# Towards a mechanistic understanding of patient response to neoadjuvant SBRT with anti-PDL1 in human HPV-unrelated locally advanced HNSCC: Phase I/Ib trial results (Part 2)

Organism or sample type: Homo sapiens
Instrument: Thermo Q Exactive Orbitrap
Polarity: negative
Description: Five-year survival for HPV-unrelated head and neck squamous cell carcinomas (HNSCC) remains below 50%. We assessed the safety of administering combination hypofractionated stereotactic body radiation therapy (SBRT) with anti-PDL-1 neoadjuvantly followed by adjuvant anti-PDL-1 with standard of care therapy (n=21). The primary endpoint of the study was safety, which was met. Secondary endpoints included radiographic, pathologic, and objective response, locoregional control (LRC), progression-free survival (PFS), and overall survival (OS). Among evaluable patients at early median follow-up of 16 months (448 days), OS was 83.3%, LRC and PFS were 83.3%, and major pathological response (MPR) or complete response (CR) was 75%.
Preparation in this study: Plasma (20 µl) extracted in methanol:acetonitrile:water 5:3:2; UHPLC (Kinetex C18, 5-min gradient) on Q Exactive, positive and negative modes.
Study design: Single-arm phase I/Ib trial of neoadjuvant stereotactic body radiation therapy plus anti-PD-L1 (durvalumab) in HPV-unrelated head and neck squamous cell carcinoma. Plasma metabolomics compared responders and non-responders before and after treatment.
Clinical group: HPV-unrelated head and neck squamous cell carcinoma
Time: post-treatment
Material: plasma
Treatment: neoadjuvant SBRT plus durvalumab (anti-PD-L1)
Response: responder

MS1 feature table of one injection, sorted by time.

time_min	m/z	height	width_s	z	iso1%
0.97	66.008	4.4e4	41	-	-
0.97	80.000	3.7e4	21	-	-
0.97	94.003	3.1e4	42	-	-
0.97	109.003	2.3e4	51	-	-
0.97	124.998	1.0e4	10	-	-
0.98	121.998	1.2e4	46	-	-
0.99	136.890	1.6e5	45	-	-
0.99	253.809	9.3e4	55	-	-
0.99	135.893	5.9e4	37	-	-
0.99	159.893	3.1e4	56	-	-
0.99	132.899	2.5e4	44	-	-
0.99	226.830	1.9e4	10	-	-
0.99	137.891	1.9e4	47	-	-
0.99	207.946	7.8e3	9	-	-
0.99	185.056	6.3e3	8	-	-
0.99	172.141	5.7e3	5	-	-
0.99	118.930	5.5e3	15	-	-
0.99	127.995	4.9e3	4	-	-
1.00	295.807	3.5e4	54	-	-
1.00	344.005	2.8e4	27	-	-
1.00	203.067	6.0e3	5	-	-
1.00	148.014	4.9e3	9	-	-
1.00	158.045	4.7e3	4	-	-
1.00	161.011	1.0e4	36	-	-
1.00	151.025	6.7e3	6	-	-
1.01	83.000	1.2e4	42	-	-
1.01	66.016	6.5e3	44	-	-
1.02	131.035	1.4e4	7	-	-
1.02	107.995	1.1e4	14	-	-
1.02	154.025	7.5e3	46	-	-
1.02	171.498	6.4e3	13	-	-
1.02	89.924	5.1e3	4	-	-
1.06	95.979	1.2e4	28	-	-
1.06	121.003	9.2e3	47	-	-
1.06	115.002	7.1e3	46	-	-
1.06	123.979	4.6e3	4	-	-
1.07	163.025	3.8e3	4	-	-
1.08	187.006	3.7e4	35	-	-
1.08	135.019	1.8e4	54	-	-
1.08	125.023	7.2e3	8	-	-
1.08	118.931	6.5e3	5	-	-
1.08	206.897	5.1e3	5	-	-
1.08	174.040	4.4e3	4	-	-
1.09	119.024	3.5e4	55	-	-
1.09	156.894	3.0e4	56	-	-
1.09	150.030	2.2e4	54	-	-
1.09	144.998	2.1e4	41	-	-
1.09	145.051	1.7e4	42	-	-
1.09	182.056	9.3e3	46	-	-
1.09	139.014	9.0e3	51	-	-
1.09	154.946	7.8e3	40	-	-
1.09	167.045	6.8e3	8	-	-
1.09	171.040	6.1e3	34	-	-
1.09	146.071	5.9e3	30	-	-
1.09	203.092	5.6e3	8	-	-
1.09	97.028	5.3e3	8	-	-
1.09	240.981	5.2e3	6	-	-
1.09	127.995	4.8e3	7	-	-
1.09	83.995	4.7e3	4	-	-
1.10	172.957	2.3e4	46	-	-
1.10	143.045	2.2e4	54	-	-
1.10	128.045	1.2e4	41	-	-
1.10	79.016	6.2e3	8	-	-
1.10	207.105	4.3e3	5	-	-
1.11	116.042	5.8e3	7	-	-
1.11	130.094	5.3e3	4	-	-
1.11	120.019	4.1e4	52	-	-
1.11	147.030	1.6e4	38	-	-
1.11	107.011	1.2e4	39	-	-
1.11	145.014	7.6e3	9	-	-
1.11	109.014	5.9e3	12	-	-
1.12	177.077	8.7e3	26	-	-
1.12	154.050	6.1e3	9	-	-
1.12	134.071	5.9e3	14	-	-
1.12	102.063	5.8e3	5	-	-
1.13	177.041	7.1e3	42	-	-
1.13	180.077	5.2e3	5	-	-
1.14	200.836	1.1e4	40	-	-
1.14	135.066	5.3e3	3	-	-
1.14	202.025	5.0e3	3	-	-
1.15	126.038	5.7e3	7	-	-
1.15	203.022	5.1e3	8	-	-
1.15	117.044	4.8e3	11	-	-
1.16	172.993	7.4e4	26	-	-
1.16	166.025	5.2e3	4	-	-
1.16	150.946	5.0e3	9	-	-
1.16	147.019	4.5e3	12	-	-
1.16	209.067	3.9e3	3	-	-
1.16	142.040	5.6e3	31	-	-
1.17	239.077	7.1e3	15	-	-
1.17	149.054	4.4e3	6	-	-
1.18	172.141	5.8e3	8	-	-
1.18	140.070	5.4e3	16	-	-
1.19	125.023	7.3e3	7	-	-
1.19	111.044	6.8e3	12	-	-
1.19	226.965	6.7e3	8	-	-
1.19	151.025	6.5e3	17	-	-
1.19	222.030	4.7e3	4	-	-
1.20	144.019	7.5e3	27	-	-
1.21	124.014	5.2e4	48	-	-
